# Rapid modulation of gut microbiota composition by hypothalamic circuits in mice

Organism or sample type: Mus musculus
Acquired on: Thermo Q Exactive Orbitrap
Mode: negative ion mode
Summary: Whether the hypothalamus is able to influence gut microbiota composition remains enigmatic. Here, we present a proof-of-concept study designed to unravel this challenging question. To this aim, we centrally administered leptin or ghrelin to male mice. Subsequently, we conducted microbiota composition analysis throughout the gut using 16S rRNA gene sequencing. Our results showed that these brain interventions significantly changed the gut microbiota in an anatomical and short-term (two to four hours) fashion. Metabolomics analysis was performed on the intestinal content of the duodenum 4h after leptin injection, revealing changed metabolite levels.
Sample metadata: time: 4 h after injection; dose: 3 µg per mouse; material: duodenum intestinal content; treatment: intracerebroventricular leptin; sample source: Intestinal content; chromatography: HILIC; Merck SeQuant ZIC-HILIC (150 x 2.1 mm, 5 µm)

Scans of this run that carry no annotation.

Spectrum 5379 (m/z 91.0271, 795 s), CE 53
```text
(50.7810, 8100),
(50.9876, 7758),
(51.3474, 7426),
(53.7950, 8461),
(69.7323, 8378),
(72.6883, 9999),
(73.5239, 9838),
(82.7725, 9433)
```

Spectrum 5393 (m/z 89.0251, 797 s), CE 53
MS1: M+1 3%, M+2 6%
```text
(52.6184, 192),
(60.3765, 189),
(69.3844, 182),
(71.0141, 236),
(87.0094, 253),
(89.0251, 9999)
```

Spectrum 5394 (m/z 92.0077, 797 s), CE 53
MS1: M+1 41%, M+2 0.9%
```text
(50.2707, 7216),
(60.0728, 8676),
(87.0307, 9403),
(87.7667, 9999)
```

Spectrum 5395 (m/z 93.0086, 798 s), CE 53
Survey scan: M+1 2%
```text
(65.5228, 9147),
(76.2692, 9784),
(80.1993, 8988),
(86.7151, 9999)
```

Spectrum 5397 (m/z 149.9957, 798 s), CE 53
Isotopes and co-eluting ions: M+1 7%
```text
(65.2198, 5112),
(68.1912, 5385),
(73.4634, 5893),
(82.9310, 6830),
(149.9957, 9999)
```

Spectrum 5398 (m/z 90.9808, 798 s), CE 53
```text
(50.9926, 7426),
(51.6617, 8310),
(53.2227, 7260),
(68.1555, 7978),
(70.6381, 8246),
(79.1727, 9999)
```

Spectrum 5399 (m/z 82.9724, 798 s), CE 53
```text
(52.4305, 6766),
(66.9595, 9999),
(72.4733, 9831)
```

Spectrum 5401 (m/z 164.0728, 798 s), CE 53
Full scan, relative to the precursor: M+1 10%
```text
(52.2882, 1784),
(54.2499, 2005),
(66.5170, 1877),
(66.6707, 1957),
(82.6531, 2325),
(84.5420, 1704),
(85.4804, 1908),
(88.4553, 2391),
(91.9897, 9999),
(128.8331, 2096)
```

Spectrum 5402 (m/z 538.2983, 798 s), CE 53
```text
(81.0463, 2658),
(82.0734, 2593),
(91.9901, 9999),
(91.9954, 3147),
(110.0737, 2473),
(129.9431, 2247),
(147.9963, 2771),
(154.0637, 3913),
(159.8335, 2668),
(538.3015, 3086)
```

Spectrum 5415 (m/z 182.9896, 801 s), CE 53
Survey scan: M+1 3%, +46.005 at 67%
```text
(68.9958, 9999),
(112.9871, 2319)
```

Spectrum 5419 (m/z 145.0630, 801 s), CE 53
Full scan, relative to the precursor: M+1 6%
```text
(62.9646, 3586),
(79.1662, 3257),
(91.9931, 9999),
(97.8338, 3391)
```

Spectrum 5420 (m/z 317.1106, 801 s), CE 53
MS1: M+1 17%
```text
(52.2786, 7919),
(60.7793, 7636),
(65.7963, 8051),
(119.6386, 9999),
(140.5270, 7900),
(142.2888, 7900),
(144.5172, 8808),
(147.6783, 8188),
(166.1785, 7856),
(167.0485, 9779)
```

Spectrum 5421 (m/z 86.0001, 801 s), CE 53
```text
(68.7020, 2253),
(74.1480, 2385),
(86.0003, 9999)
```

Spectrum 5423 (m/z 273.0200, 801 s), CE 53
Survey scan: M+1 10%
```text
(68.9961, 9999),
(89.0251, 3925),
(144.9707, 2319),
(145.8434, 2505),
(151.0612, 2961),
(200.1819, 2578)
```

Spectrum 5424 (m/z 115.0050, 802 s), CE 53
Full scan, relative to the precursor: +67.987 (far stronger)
```text
(55.9012, 8368),
(60.0065, 7236),
(69.8834, 7294),
(78.9919, 9633),
(91.9925, 9999),
(99.9040, 8002),
(106.0027, 9398)
```

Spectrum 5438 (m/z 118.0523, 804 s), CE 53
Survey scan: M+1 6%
```text
(72.0095, 4736),
(74.0251, 9999),
(91.9886, 2003),
(91.9934, 2014)
```

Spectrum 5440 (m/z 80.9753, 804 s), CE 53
```text
(54.3661, 9833),
(62.4016, 9999)
```

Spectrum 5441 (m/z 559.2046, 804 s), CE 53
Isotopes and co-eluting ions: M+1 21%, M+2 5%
```text
(78.9594, 9999),
(152.9969, 253),
(168.0449, 668),
(242.0815, 817),
(268.2489, 215),
(302.1018, 602),
(424.4991, 243),
(518.0854, 212)
```

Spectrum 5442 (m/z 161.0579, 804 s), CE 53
```text
(74.0251, 7778),
(91.9919, 9999),
(107.9332, 3925),
(114.9771, 3769)
```

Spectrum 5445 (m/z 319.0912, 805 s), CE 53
```text
(61.9883, 9999),
(97.9005, 1148),
(182.1117, 1197),
(219.7450, 1343)
```

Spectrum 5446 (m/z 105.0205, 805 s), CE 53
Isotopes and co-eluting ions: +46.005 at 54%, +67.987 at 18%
```text
(52.5652, 3098),
(59.0138, 9999),
(63.5814, 3027),
(98.3783, 3693)
```

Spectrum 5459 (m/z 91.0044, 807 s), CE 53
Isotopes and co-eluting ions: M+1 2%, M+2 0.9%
```text
(71.3977, 7787),
(82.0753, 9999),
(84.5754, 8285)
```

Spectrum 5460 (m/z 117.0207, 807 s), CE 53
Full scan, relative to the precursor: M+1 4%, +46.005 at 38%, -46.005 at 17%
```text
(73.0297, 9999),
(91.9872, 2614),
(91.9933, 4978),
(117.0211, 4245)
```

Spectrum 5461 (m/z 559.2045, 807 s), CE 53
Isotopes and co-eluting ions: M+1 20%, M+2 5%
```text
(65.9763, 210),
(72.0001, 216),
(78.9594, 9999),
(91.9895, 504),
(168.0443, 716),
(216.2762, 287),
(242.0804, 636),
(243.0835, 414),
(302.1007, 325),
(323.2593, 270)
```

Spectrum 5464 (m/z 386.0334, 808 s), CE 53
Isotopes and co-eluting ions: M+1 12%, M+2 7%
```text
(91.9904, 9999),
(166.9090, 4692),
(220.7680, 4675),
(237.2969, 4687),
(340.3987, 5473)
```

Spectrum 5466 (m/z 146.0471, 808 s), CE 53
```text
(71.9760, 1472),
(91.9897, 9999),
(100.0794, 1588),
(102.0574, 1606)
```

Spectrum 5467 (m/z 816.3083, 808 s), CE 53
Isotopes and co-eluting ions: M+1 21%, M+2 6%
```text
(78.9595, 9999),
(152.9972, 427),
(168.0450, 668),
(169.1128, 285),
(207.0138, 323),
(219.7838, 335),
(242.0804, 926),
(465.8811, 320),
(642.9679, 319)
```

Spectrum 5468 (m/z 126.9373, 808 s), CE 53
```text
(65.8493, 4487),
(70.9092, 4448),
(72.3684, 4289),
(75.4470, 4057),
(82.9466, 9999),
(89.6700, 4526)
```

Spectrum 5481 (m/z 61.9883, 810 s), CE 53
```text
(61.9883, 9999)
```

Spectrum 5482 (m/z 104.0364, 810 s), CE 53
```text
(64.0099, 2795),
(72.0092, 6777),
(74.0161, 2822),
(74.0250, 9999),
(104.0362, 5620)
```

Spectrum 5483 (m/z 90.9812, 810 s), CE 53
```text
(50.5219, 7641),
(73.7642, 9999),
(77.7119, 9853)
```

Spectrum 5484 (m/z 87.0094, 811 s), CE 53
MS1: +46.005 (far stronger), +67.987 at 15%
```text
(57.4907, 8549),
(74.8298, 9999),
(83.6737, 9047),
(87.0097, 9677)
```

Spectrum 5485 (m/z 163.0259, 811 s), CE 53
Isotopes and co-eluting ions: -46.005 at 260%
```text
(61.4389, 7709),
(66.3115, 8066),
(75.4601, 7983),
(110.6713, 9164),
(127.4069, 8642),
(137.2290, 9999),
(150.0508, 7709)
```

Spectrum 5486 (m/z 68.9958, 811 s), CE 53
```text
(57.2279, 9999),
(60.2241, 8900),
(65.8510, 8261)
```

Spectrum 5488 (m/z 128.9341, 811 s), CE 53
```text
(51.5243, 4284),
(53.0574, 3847),
(62.4288, 4834),
(74.1703, 5385),
(84.9439, 9999),
(100.5057, 5693),
(103.6805, 4841),
(125.3477, 6586)
```

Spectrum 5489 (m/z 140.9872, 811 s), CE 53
```text
(52.1837, 7861),
(67.4283, 8774),
(110.9908, 8705),
(134.1584, 9999)
```

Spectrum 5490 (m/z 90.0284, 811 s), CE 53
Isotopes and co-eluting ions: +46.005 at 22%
```text
(55.9563, 3933),
(60.5853, 3781),
(63.0763, 4379),
(66.5348, 4904),
(90.0288, 9999)
```

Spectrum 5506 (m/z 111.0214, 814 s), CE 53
```text
(65.3373, 4548),
(65.7413, 5122),
(70.2863, 4572),
(75.7651, 4919),
(78.9595, 9999),
(89.5764, 5546),
(95.5368, 4453),
(111.0216, 6357)
```

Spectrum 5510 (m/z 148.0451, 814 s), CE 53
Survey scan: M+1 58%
```text
(50.4287, 7489),
(51.6051, 7455),
(53.5142, 7201),
(55.8032, 6869),
(56.5717, 8725),
(84.3161, 7763),
(88.6044, 9999),
(100.3837, 9340),
(109.8659, 9257),
(115.8346, 8398)
```

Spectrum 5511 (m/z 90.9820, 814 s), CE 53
```text
(51.3515, 7773),
(53.4733, 7978),
(63.2094, 8490),
(70.0421, 9999),
(86.9569, 9887)
```

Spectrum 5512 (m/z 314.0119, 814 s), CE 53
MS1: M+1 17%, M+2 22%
```text
(58.3524, 3816),
(91.9915, 9999),
(93.0876, 3713),
(107.7829, 5048),
(114.5982, 4343),
(122.7362, 4333),
(123.7631, 5414),
(174.7772, 4641),
(195.0891, 4038),
(242.4992, 4433)
```

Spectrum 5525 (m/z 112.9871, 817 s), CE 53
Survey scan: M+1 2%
```text
(68.9958, 9999),
(91.9906, 259),
(112.9871, 386)
```

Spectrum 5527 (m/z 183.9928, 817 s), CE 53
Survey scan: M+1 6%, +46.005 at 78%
```text
(57.0755, 1256),
(68.9960, 9999),
(69.9991, 3149),
(113.9909, 1904),
(179.0083, 1445)
```

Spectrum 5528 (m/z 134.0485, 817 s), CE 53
```text
(53.6336, 1618),
(55.8393, 1544),
(107.0377, 4514),
(108.0637, 2096),
(134.0489, 9999)
```

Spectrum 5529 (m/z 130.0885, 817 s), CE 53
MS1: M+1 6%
```text
(59.5012, 5263),
(61.9885, 9999),
(64.1152, 6103),
(88.0410, 6562),
(122.6224, 5200)
```

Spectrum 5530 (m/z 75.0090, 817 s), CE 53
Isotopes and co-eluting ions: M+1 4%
```text
(68.7073, 1153),
(75.0090, 9999)
```

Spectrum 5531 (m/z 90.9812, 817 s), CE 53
```text
(54.1493, 9999)
```

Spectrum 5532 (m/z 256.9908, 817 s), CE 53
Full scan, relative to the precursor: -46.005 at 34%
```text
(80.9658, 4150),
(91.9890, 9999),
(91.9944, 7133),
(171.9669, 3923)
```

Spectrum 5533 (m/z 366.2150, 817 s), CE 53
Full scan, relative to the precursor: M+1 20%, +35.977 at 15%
```text
(81.0464, 9940),
(91.9928, 9999),
(110.0737, 9691),
(121.0721, 5810),
(122.1192, 5131)
```

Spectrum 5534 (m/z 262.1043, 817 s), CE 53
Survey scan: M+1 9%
```text
(84.9848, 5043),
(91.9892, 9999),
(91.9939, 6410),
(113.0740, 6889),
(179.1116, 6655),
(183.8782, 6786)
```

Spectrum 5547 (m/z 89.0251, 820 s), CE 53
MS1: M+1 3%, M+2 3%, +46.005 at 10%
```text
(65.8465, 178),
(66.6009, 166),
(71.0142, 305),
(76.5597, 162),
(89.0251, 9999)
```

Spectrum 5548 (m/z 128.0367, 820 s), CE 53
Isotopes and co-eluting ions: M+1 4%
```text
(55.8267, 497),
(56.9294, 555),
(62.5746, 551),
(77.7076, 574),
(84.2171, 583),
(112.1489, 721),
(128.0370, 9999)
```

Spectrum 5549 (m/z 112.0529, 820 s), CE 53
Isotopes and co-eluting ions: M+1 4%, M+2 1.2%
```text
(52.5803, 289),
(64.4508, 294),
(66.9692, 345),
(67.3458, 357),
(67.5532, 338),
(69.7677, 289),
(78.5683, 356),
(112.0531, 9999)
```

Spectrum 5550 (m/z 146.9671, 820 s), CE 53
```text
(51.6753, 275),
(55.7045, 279),
(61.9884, 9999),
(75.5830, 379),
(76.4867, 280),
(84.8148, 296),
(91.9925, 429),
(120.8841, 305)
```

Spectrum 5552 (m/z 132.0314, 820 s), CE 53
```text
(62.0789, 2832),
(88.0411, 4152),
(91.9913, 9999),
(95.0022, 3342),
(132.0314, 4253)
```

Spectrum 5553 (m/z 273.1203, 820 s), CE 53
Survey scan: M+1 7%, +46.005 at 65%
```text
(68.9958, 4165),
(73.0410, 4367),
(73.0570, 1673),
(91.9924, 9999),
(114.9757, 1863),
(247.8475, 1614)
```

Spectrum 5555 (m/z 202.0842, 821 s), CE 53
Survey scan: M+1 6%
```text
(52.1229, 2629),
(53.7210, 3247),
(61.5267, 2988),
(73.0410, 4233),
(91.9919, 9999),
(120.5948, 3762),
(148.0371, 3584)
```

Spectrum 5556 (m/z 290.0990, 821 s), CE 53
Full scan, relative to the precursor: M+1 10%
```text
(91.8949, 3413),
(91.9922, 9999),
(141.9291, 3269),
(260.9330, 3435),
(285.1560, 4023)
```

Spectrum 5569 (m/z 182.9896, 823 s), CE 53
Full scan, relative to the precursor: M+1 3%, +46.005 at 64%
```text
(68.9959, 9999),
(112.9871, 2595)
```

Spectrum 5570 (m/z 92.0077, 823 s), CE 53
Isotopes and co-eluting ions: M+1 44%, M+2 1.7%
```text
(53.2584, 8183),
(60.1165, 9999),
(70.2445, 9315),
(76.4595, 9389),
(77.2640, 9394),
(90.1822, 9135)
```
